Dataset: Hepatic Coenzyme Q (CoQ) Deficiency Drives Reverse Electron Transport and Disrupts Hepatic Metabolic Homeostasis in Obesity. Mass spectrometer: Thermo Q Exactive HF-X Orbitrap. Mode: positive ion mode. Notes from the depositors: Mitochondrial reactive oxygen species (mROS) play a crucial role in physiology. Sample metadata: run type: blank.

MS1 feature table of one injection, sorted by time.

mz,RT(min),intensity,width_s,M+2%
178.903,21.09,9.9e3,17,-
322.134,21.09,9.6e3,17,-
257.303,21.09,8.7e3,16,-
394.213,21.09,8.6e3,13,-
240.982,21.12,1.6e4,105,-
325.143,21.12,1.1e4,12,-
235.077,21.12,1.0e4,23,-
155.154,21.12,1.0e4,30,-
380.922,21.14,1.2e4,28,-
136.074,21.14,1.0e4,23,-
202.000,21.14,9.0e3,33,-
295.098,21.14,8.7e3,18,-
152.127,21.18,8.7e3,10,-
180.175,21.21,8.6e3,12,-
218.896,21.23,1.8e4,100,-
231.981,21.23,9.2e3,13,-
190.954,21.23,7.0e3,8,-
252.207,21.31,1.0e4,31,-
115.965,21.31,9.6e3,7,-
173.129,21.31,9.0e3,12,-
85.077,21.33,1.0e4,19,-
380.874,21.33,8.4e3,16,-
362.824,21.33,8.0e3,7,-
244.191,21.33,7.9e3,10,-
175.090,21.33,6.5e3,8,-
98.995,21.35,8.7e3,18,-
118.123,21.38,1.3e4,58,-
204.901,21.38,1.1e4,27,-
279.903,21.38,1.0e4,15,-
214.966,21.38,8.9e3,19,-
477.311,21.38,8.3e3,13,-
321.914,21.40,1.2e4,51,-
182.129,21.40,1.1e4,12,-
199.985,21.40,7.2e3,12,-
450.341,21.43,9.4e3,14,-
396.905,21.43,7.7e3,10,-
108.081,21.45,1.4e4,156,-
183.035,21.45,7.6e3,10,-
139.972,21.50,2.7e4,26,-
140.033,21.50,2.4e4,27,-
450.844,21.50,1.2e4,22,-
152.127,21.50,1.0e4,16,-
162.969,21.52,1.5e4,21,-
194.166,21.52,1.3e4,8,-
263.903,21.52,1.1e4,9,-
273.973,21.52,9.9e3,26,-
255.075,21.52,8.4e3,18,-
99.092,21.55,1.2e4,37,-
190.954,21.55,1.1e4,14,-
250.192,21.55,1.0e4,11,-
184.003,21.57,1.4e4,66,-
338.863,21.57,9.5e3,14,-
477.311,21.61,9.8e3,8,-
136.074,21.63,8.8e3,15,-
180.175,21.63,7.4e3,5,-
140.032,21.66,3.4e4,29,-
206.047,21.66,1.3e4,13,-
221.967,21.66,1.1e4,60,-
161.968,21.66,9.4e3,11,-
379.890,21.66,8.6e3,12,-
211.913,21.68,1.7e4,23,-
299.932,21.68,1.1e4,8,-
117.114,21.70,2.8e4,31,-
216.028,21.70,1.9e4,19,-
329.943,21.70,1.2e4,28,-
235.200,21.70,1.1e4,19,-
251.047,21.70,9.7e3,11,-
178.992,21.70,9.1e3,12,-
229.203,21.70,8.0e3,26,-
385.255,21.73,4.1e4,24,-
148.989,21.73,2.5e4,18,-
293.967,21.73,2.2e4,33,-
343.871,21.73,1.8e4,36,-
236.945,21.73,1.2e4,20,-
204.901,21.73,1.0e4,5,-
207.150,21.73,1.0e4,11,-
356.901,21.75,3.0e4,15,-
339.875,21.75,2.9e4,42,-
394.876,21.75,2.8e4,15,-
209.915,21.75,2.2e4,23,-
276.934,21.75,2.1e4,15,-
271.098,21.75,1.9e4,19,-
175.040,21.75,1.7e4,31,-
396.874,21.75,1.7e4,12,-
429.282,21.75,1.6e4,18,-
209.150,21.75,1.5e4,108,-
287.939,21.75,1.0e4,12,-
122.981,21.77,3.0e4,21,-
239.032,21.77,2.8e4,16,-
278.932,21.77,2.8e4,16,-
307.941,21.77,2.5e4,16,-
360.898,21.77,2.3e4,11,-
139.964,21.77,1.4e4,8,-
392.878,21.79,2.0e4,18,-
253.943,21.79,1.3e4,24,-
371.197,21.82,1.5e4,206,-
190.954,21.82,1.2e4,11,-
157.134,21.82,1.0e4,8,-
329.006,21.84,1.4e4,35,-
260.907,21.84,1.3e4,15,-
139.942,21.84,1.1e4,39,-
189.020,21.86,1.2e4,19,-
478.908,21.86,1.1e4,11,-
